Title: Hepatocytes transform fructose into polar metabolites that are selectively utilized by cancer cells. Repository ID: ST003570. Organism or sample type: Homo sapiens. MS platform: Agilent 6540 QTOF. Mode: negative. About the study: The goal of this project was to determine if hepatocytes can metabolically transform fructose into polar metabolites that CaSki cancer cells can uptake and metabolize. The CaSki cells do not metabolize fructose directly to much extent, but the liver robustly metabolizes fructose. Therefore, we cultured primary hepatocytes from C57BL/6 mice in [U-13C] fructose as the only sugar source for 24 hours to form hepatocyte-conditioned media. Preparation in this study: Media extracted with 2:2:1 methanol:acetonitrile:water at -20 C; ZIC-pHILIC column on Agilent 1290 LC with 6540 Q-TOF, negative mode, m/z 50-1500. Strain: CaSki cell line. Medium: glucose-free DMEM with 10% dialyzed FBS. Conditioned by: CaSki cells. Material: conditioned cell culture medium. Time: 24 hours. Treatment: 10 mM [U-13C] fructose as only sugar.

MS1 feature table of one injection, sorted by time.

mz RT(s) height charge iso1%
140.985 1008 1.1e3 - -
348.876 1008 6.9e2 - -
290.993 1008 6.0e2 - -
90.972 1008 5.6e2 - -
488.969 1009 6.7e2 - -
351.077 1010 1.1e3 - -
390.990 1010 6.0e2 - -
280.988 1011 1.2e3 - -
726.811 1011 9.4e2 - -
120.996 1011 8.9e2 - -
111.009 1011 8.2e2 - -
726.803 1012 8.3e2 - -
196.870 1012 6.5e2 - -
241.000 1012 5.7e2 - -
614.936 1014 6.1e2 - -
346.875 1015 7.9e2 - -
128.037 1016 6.0e2 - -
60.996 1017 9.2e2 - -
350.316 1018 8.1e2 - -
374.879 1018 7.9e2 - -
351.931 1019 9.9e2 - -
119.000 1020 6.7e2 - -
514.939 1023 8.2e2 - -
280.990 1024 1.2e3 - -
338.906 1024 5.6e2 - -
330.915 1025 7.6e2 - -
98.964 1026 6.8e2 - -
112.988 1027 6.2e2 - -
294.184 1027 6.0e2 - -
222.995 1028 7.8e2 - -
358.908 1028 5.8e2 - -
438.968 1029 1.2e3 - -
501.151 1029 6.5e2 - -
350.320 1029 5.8e2 - -
544.969 1029 5.6e2 - -
278.985 1029 5.6e2 - -
490.971 1030 1.2e3 - -
179.000 1030 6.8e2 - -
684.282 1030 5.9e2 - -
193.027 1031 1.0e3 - -
240.998 1031 9.3e2 - -
900.800 1031 5.6e2 - -
194.989 1032 1.2e3 - -
488.965 1032 9.0e2 - -
290.992 1032 6.6e2 - -
392.880 1033 1.6e3 - -
150.997 1033 1.0e3 - -
170.996 1034 1.0e3 - -
125.902 1034 9.5e2 - -
352.929 1034 8.9e2 - -
60.996 1034 7.8e2 - -
114.936 1034 7.4e2 - -
683.274 1035 1.8e3 - -
107.937 1035 8.6e2 - -
106.003 1035 5.9e2 - -
140.984 1036 1.4e3 - -
191.135 1037 1.3e3 - -
230.989 1037 1.3e3 - -
746.819 1037 6.8e2 - -
350.312 1037 6.1e2 - -
282.986 1038 9.6e2 - -
388.972 1039 1.7e3 - -
240.998 1039 8.1e2 - -
111.006 1040 1.1e3 - -
322.989 1040 6.1e2 - -
119.000 1040 5.5e2 - -
182.996 1040 5.5e2 - -
346.874 1041 1.3e3 - -
290.995 1041 7.2e2 - -
147.034 1041 5.4e2 - -
238.927 1043 6.1e2 - -
283.267 1044 1.2e3 - -
239.980 1044 7.6e2 - -
748.785 1044 5.4e2 - -
351.314 1045 1.6e3 - -
103.005 1045 6.9e2 - -
210.978 1046 8.9e2 - -
428.840 1046 6.3e2 - -
240.996 1047 1.0e3 - -
115.006 1047 7.2e2 - -
312.905 1047 6.8e2 - -
340.910 1047 6.5e2 - -
239.982 1047 6.1e2 - -
194.870 1048 7.5e2 - -
649.812 1048 7.3e2 - -
419.842 1048 6.3e2 - -
222.995 1048 6.1e2 - -
296.993 1048 5.4e2 - -
338.910 1049 1.2e3 - -
372.972 1049 8.4e2 - -
340.990 1049 7.2e2 - -
340.916 1049 6.3e2 - -
419.836 1049 6.2e2 - -
210.982 1050 7.5e2 - -
87.006 1050 6.1e2 - -
118.996 1050 5.9e2 - -
444.976 1051 1.6e3 - -
194.992 1051 1.3e3 - -
312.910 1051 6.4e2 - -
95.060 1051 5.6e2 - -
